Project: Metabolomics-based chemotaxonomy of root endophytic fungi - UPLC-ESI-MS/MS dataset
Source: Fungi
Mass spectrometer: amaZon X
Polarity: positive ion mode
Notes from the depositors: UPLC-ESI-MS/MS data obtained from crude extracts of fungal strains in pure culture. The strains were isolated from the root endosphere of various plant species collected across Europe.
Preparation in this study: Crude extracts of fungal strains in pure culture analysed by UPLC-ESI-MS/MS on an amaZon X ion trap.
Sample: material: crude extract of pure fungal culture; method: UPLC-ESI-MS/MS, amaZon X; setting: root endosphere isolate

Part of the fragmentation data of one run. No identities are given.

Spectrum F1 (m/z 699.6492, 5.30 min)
strong [over 30%] at m/z 679.827 / 681.842.
medium [5 to 30%] at m/z 634.908 / 664.007 / 665.255 / 680.225 / 680.899 / 681.248 / 682.602 / 682.842.
weak [up to 5%] at m/z 384.070 / 595.969 / 636.099 / 662.219.

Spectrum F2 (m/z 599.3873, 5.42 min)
strong [over 30%] at m/z 303.118 / 432.806 / 493.366 / 511.168 / 536.960 / 537.365 / 555.256 / 569.199 / 573.352 / 580.219 / 581.127 / 582.221.
medium [5 to 30%] at m/z 467.164 / 568.170.

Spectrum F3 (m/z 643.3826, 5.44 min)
strong [over 30%] at m/z 599.276 / 624.270 / 625.313.
medium [5 to 30%] at m/z 511.158 / 537.288 / 555.209 / 556.185 / 581.184 / 582.201 / 600.216 / 611.341 / 623.211 / 623.865 / 641.299.

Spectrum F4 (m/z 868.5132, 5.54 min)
strong [over 30%] at m/z 722.424 / 723.391.
medium [5 to 30%] at m/z 414.341 / 415.350 / 576.317 / 720.511 / 724.414 / 866.450 / 868.510.
weak [up to 5%] at m/z 721.490.

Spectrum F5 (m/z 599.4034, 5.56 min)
strong [over 30%] at m/z 259.085 / 490.679 / 496.605 / 503.931 / 511.201 / 537.114 / 555.136 / 556.232 / 563.057 / 580.197 / 581.224 / 582.035 / 582.251 / 586.835.

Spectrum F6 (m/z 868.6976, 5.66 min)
strong [over 30%] at m/z 722.411 / 723.394.
medium [5 to 30%] at m/z 378.282 / 396.314 / 414.291 / 704.443 / 724.442 / 848.452 / 850.526 / 866.449.
weak [up to 5%] at m/z 398.329 / 576.333 / 577.315 / 851.474.

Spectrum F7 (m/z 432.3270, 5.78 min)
strong [over 30%] at m/z 157.080 / 213.130 / 251.115 / 269.153 / 412.220 / 414.325 / 428.267 / 430.290.
medium [5 to 30%] at m/z 126.102 / 129.023 / 169.102 / 195.032 / 209.058 / 210.028.

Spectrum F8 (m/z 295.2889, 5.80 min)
strong [over 30%] at m/z 101.047 / 252.021 / 275.000.
medium [5 to 30%] at m/z 102.022 / 157.022 / 165.065 / 195.058 / 249.032 / 249.930 / 259.128 / 276.104 / 277.039 / 278.081 / 278.343.

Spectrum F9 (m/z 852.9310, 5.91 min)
strong [over 30%] at m/z 706.461 / 707.399.
medium [5 to 30%] at m/z 398.342 / 399.357 / 708.386.
weak [up to 5%] at m/z 560.341.

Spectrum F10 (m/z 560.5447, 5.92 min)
strong [over 30%] at m/z 398.317.
medium [5 to 30%] at m/z 380.319 / 399.307.
weak [up to 5%] at m/z 381.355 / 400.330.

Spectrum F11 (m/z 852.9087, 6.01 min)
strong [over 30%] at m/z 706.415 / 707.426.
medium [5 to 30%] at m/z 398.315 / 399.349 / 560.373 / 708.401.
weak [up to 5%] at m/z 380.340 / 850.466.

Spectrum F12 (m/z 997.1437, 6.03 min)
strong [over 30%] at m/z 834.490 / 852.533 / 853.487 / 978.577.
medium [5 to 30%] at m/z 706.484 / 707.444 / 734.459 / 735.362 / 764.465 / 765.443 / 835.542 / 850.531 / 854.458 / 979.480.

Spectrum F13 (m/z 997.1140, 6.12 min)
strong [over 30%] at m/z 764.449 / 834.502 / 852.496 / 853.513 / 978.531.
medium [5 to 30%] at m/z 706.439 / 707.421 / 734.465 / 735.480 / 765.385 / 835.531 / 850.513 / 854.497 / 979.529.

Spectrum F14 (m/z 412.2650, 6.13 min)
strong [over 30%] at m/z 394.244 / 396.269 / 397.265 / 410.274.
medium [5 to 30%] at m/z 128.091 / 143.086 / 173.084 / 178.052 / 209.102 / 225.165 / 267.164 / 382.181 / 395.257 / 398.274.

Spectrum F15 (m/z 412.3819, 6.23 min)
strong [over 30%] at m/z 394.325 / 396.238 / 410.287.
medium [5 to 30%] at m/z 143.076 / 150.074 / 157.178 / 166.080 / 171.070 / 382.207 / 384.231 / 393.240 / 395.233 / 397.178 / 405.085.

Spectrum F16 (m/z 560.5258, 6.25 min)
strong [over 30%] at m/z 398.333.
medium [5 to 30%] at m/z 380.317 / 396.315 / 399.335 / 414.301 / 497.073 / 541.242 / 542.238 / 543.227 / 555.183.
weak [up to 5%] at m/z 498.114 / 499.064 / 523.132 / 524.197.

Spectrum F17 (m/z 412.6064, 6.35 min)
strong [over 30%] at m/z 267.125 / 397.233.
medium [5 to 30%] at m/z 150.159 / 169.058 / 173.084 / 206.143 / 209.245 / 240.209 / 369.136 / 383.130 / 384.181 / 394.392 / 396.297 / 398.268.

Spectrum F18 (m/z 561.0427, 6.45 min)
strong [over 30%] at m/z 199.128 / 245.124 / 263.131 / 281.115.
medium [5 to 30%] at m/z 166.991 / 171.071 / 185.154 / 200.225 / 209.152 / 217.097 / 227.178 / 246.119 / 264.181 / 279.970.

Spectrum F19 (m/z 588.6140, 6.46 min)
strong [over 30%] at m/z 185.118 / 199.160 / 245.098 / 335.099.
medium [5 to 30%] at m/z 217.152 / 227.084 / 246.171 / 263.177 / 321.009 / 336.006 / 337.010 / 338.000 / 339.039 / 478.303.

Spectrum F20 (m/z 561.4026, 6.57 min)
strong [over 30%] at m/z 199.103 / 245.154 / 263.088 / 281.033.
medium [5 to 30%] at m/z 163.174 / 179.111 / 185.072 / 200.146 / 217.117 / 227.106 / 228.076 / 235.090 / 280.243 / 282.284.

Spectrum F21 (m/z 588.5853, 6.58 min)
strong [over 30%] at m/z 199.161 / 245.099 / 263.124 / 308.952 / 336.972 / 447.931 / 527.216 / 528.222 / 542.250 / 581.147.
medium [5 to 30%] at m/z 202.147 / 447.523 / 552.364 / 577.243.

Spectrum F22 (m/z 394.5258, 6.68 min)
strong [over 30%] at m/z 126.142 / 169.067 / 173.060 / 267.109 / 378.322 / 379.249 / 392.276.
medium [5 to 30%] at m/z 143.029 / 145.119 / 150.148 / 178.082 / 193.063 / 268.115 / 386.834.

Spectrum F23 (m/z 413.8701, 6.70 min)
strong [over 30%] at m/z 284.147 / 394.145 / 395.237 / 396.350 / 397.268 / 412.325.
medium [5 to 30%] at m/z 190.052 / 191.045 / 201.014 / 223.958 / 267.085 / 283.089 / 285.179 / 297.146.

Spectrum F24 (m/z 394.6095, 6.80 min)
strong [over 30%] at m/z 150.113 / 152.149 / 164.073 / 166.140 / 324.156 / 329.066 / 330.053 / 331.074 / 331.986 / 352.226 / 363.144 / 378.181 / 380.303 / 381.243.

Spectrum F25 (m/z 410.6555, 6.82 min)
strong [over 30%] at m/z 190.018 / 283.157.
medium [5 to 30%] at m/z 162.075 / 191.021 / 284.173 / 289.070.
weak [up to 5%] at m/z 134.119 / 290.105 / 319.212.

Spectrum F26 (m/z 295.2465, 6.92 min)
strong [over 30%] at m/z 155.053 / 208.086 / 277.128.
medium [5 to 30%] at m/z 107.067 / 109.119 / 125.093 / 135.093 / 137.046 / 147.083 / 175.091 / 189.094 / 193.052 / 207.057 / 278.146.

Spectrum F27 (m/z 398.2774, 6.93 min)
strong [over 30%] at m/z 126.123 / 143.028 / 157.091 / 201.119 / 327.250 / 382.041 / 383.306 / 396.249 / 396.435.
medium [5 to 30%] at m/z 147.102 / 182.952 / 238.991 / 253.118 / 314.192.

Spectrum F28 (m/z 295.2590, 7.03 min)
strong [over 30%] at m/z 109.104 / 137.036 / 155.051 / 193.047 / 263.110 / 277.115.
medium [5 to 30%] at m/z 125.066 / 147.069 / 153.022 / 161.178 / 175.082 / 189.071 / 207.059 / 208.076.

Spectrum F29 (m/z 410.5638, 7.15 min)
strong [over 30%] at m/z 150.116 / 204.155 / 392.283 / 393.260.
medium [5 to 30%] at m/z 151.128 / 178.126 / 190.113 / 205.135 / 267.054 / 283.138 / 378.200 / 379.239 / 394.253.
weak [up to 5%] at m/z 365.206.

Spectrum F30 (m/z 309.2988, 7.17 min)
strong [over 30%] at m/z 203.119 / 259.101 / 277.098 / 289.105 / 291.155.
medium [5 to 30%] at m/z 135.051 / 154.026 / 163.027 / 247.066 / 249.114 / 260.086 / 265.110 / 275.053 / 290.051.
